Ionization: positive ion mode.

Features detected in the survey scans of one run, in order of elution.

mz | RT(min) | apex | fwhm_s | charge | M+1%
569.590 | 16.02 | 3.1e1 | 9 | - | -
112.519 | 16.02 | 3.0e1 | 12 | - | -
704.701 | 16.02 | 2.6e1 | 4 | - | -
646.628 | 16.02 | 5.3e1 | 17 | - | -
692.693 | 16.02 | 3.2e1 | 6 | - | -
672.648 | 16.02 | 3.2e1 | 4 | - | -
105.960 | 16.02 | 1.2e1 | 5 | - | -
457.337 | 16.02 | 1.1e1 | 4 | - | -
664.667 | 16.03 | 4.5e1 | 8 | - | -
658.625 | 16.03 | 4.3e1 | 8 | - | -
614.567 | 16.03 | 4.2e1 | 5 | - | -
567.558 | 16.03 | 4.1e1 | 6 | - | -
542.576 | 16.03 | 2.5e1 | 5 | - | -
497.503 | 16.03 | 1.7e1 | 4 | - | -
499.513 | 16.03 | 1.5e1 | 3 | - | -
644.600 | 16.04 | 4.1e1 | 4 | - | -
146.981 | 16.04 | 4.0e1 | 13 | - | -
649.634 | 16.04 | 2.9e1 | 7 | - | -
639.678 | 16.04 | 2.5e1 | 4 | - | -
339.353 | 16.04 | 2.2e1 | 4 | - | -
677.655 | 16.04 | 2.1e1 | 6 | - | -
558.517 | 16.04 | 2.0e1 | 4 | - | -
101.507 | 16.04 | 1.5e1 | 7 | - | -
588.546 | 16.05 | 5.1e1 | 3 | - | -
602.560 | 16.05 | 4.6e1 | 6 | - | -
520.493 | 16.05 | 3.5e1 | 12 | - | -
642.591 | 16.05 | 3.4e1 | 3 | - | -
653.664 | 16.05 | 2.8e1 | 7 | - | -
445.324 | 16.05 | 2.6e1 | 5 | - | -
145.954 | 16.05 | 2.3e1 | 3 | - | -
718.722 | 16.05 | 2.0e1 | 7 | - | -
703.699 | 16.05 | 1.6e1 | 4 | - | -
611.625 | 16.06 | 2.7e1 | 2 | - | -
691.696 | 16.06 | 2.3e1 | 5 | - | -
464.421 | 16.06 | 8.2e0 | 3 | - | -
223.988 | 16.07 | 2.8e1 | 3 | - | -
640.590 | 16.07 | 2.8e1 | 4 | - | -
635.632 | 16.07 | 2.6e1 | 3 | - | -
399.316 | 16.07 | 1.8e1 | 5 | - | -
599.634 | 16.07 | 1.3e1 | 6 | - | -
738.695 | 16.07 | 1.2e1 | 5 | - | -
651.389 | 16.07 | 1.1e1 | 4 | - | -
652.664 | 16.08 | 4.2e1 | 5 | - | -
243.890 | 16.08 | 4.0e1 | 6 | - | -
600.549 | 16.08 | 3.6e1 | 5 | - | -
498.503 | 16.08 | 3.5e1 | 5 | - | -
186.984 | 16.08 | 3.0e1 | 6 | - | -
629.586 | 16.08 | 2.8e1 | 12 | - | -
570.584 | 16.08 | 2.6e1 | 8 | - | -
627.538 | 16.08 | 1.9e1 | 4 | - | -
494.462 | 16.08 | 1.9e1 | 4 | - | -
165.991 | 16.08 | 1.6e1 | 6 | - | -
501.374 | 16.08 | 1.2e1 | 3 | - | -
145.958 | 16.09 | 3.0e1 | 9 | - | -
526.434 | 16.09 | 2.0e1 | 5 | - | -
146.983 | 16.10 | 4.2e1 | 17 | - | -
569.579 | 16.10 | 2.8e1 | 8 | - | -
601.539 | 16.10 | 2.6e1 | 3 | - | -
511.513 | 16.10 | 2.2e1 | 4 | - | -
490.437 | 16.10 | 1.9e1 | 6 | - | -
598.638 | 16.10 | 1.8e1 | 9 | - | -
646.616 | 16.11 | 5.3e1 | 6 | - | -
524.518 | 16.11 | 5.2e1 | 4 | - | -
663.651 | 16.11 | 3.5e1 | 12 | - | -
673.627 | 16.11 | 2.9e1 | 4 | - | -
523.499 | 16.11 | 2.9e1 | 4 | - | -
656.605 | 16.11 | 2.7e1 | 6 | - | -
575.525 | 16.11 | 2.6e1 | 4 | - | -
466.439 | 16.11 | 1.8e1 | 6 | - | -
138.979 | 16.11 | 1.7e1 | 7 | - | -
101.509 | 16.11 | 1.4e1 | 6 | - | -
668.626 | 16.12 | 3.4e1 | 4 | - | -
716.696 | 16.12 | 2.3e1 | 7 | - | -
730.729 | 16.12 | 1.7e1 | 3 | - | -
504.456 | 16.12 | 1.5e1 | 9 | - | -
616.585 | 16.13 | 4.7e1 | 5 | - | -
567.569 | 16.13 | 4.3e1 | 27 | - | -
698.659 | 16.13 | 2.2e1 | 7 | - | -
136.024 | 16.13 | 1.9e1 | 7 | - | -
105.955 | 16.13 | 1.5e1 | 5 | - | -
124.084 | 16.13 | 1.1e1 | 4 | - | -
143.961 | 16.13 | 5.4e1 | 8 | - | -
567.562 | 16.13 | 4.9e1 | 12 | - | -
659.633 | 16.13 | 2.2e1 | 5 | - | -
588.539 | 16.14 | 4.5e1 | 6 | - | -
549.519 | 16.14 | 4.1e1 | 10 | - | -
605.588 | 16.14 | 4.0e1 | 8 | - | -
690.680 | 16.14 | 3.9e1 | 7 | - | -
694.693 | 16.14 | 3.0e1 | 5 | - | -
525.519 | 16.14 | 3.0e1 | 6 | - | -
629.574 | 16.14 | 2.7e1 | 6 | - | -
506.464 | 16.14 | 2.2e1 | 4 | - | -
593.584 | 16.15 | 5.1e1 | 18 | - | -
591.563 | 16.15 | 4.7e1 | 8 | - | -
526.539 | 16.15 | 4.1e1 | 9 | - | -
589.546 | 16.15 | 3.8e1 | 4 | - | -
680.694 | 16.15 | 3.4e1 | 7 | - | -
700.665 | 16.15 | 3.0e1 | 4 | - | -
401.289 | 16.15 | 2.8e1 | 5 | - | -
399.316 | 16.15 | 2.6e1 | 4 | - | -
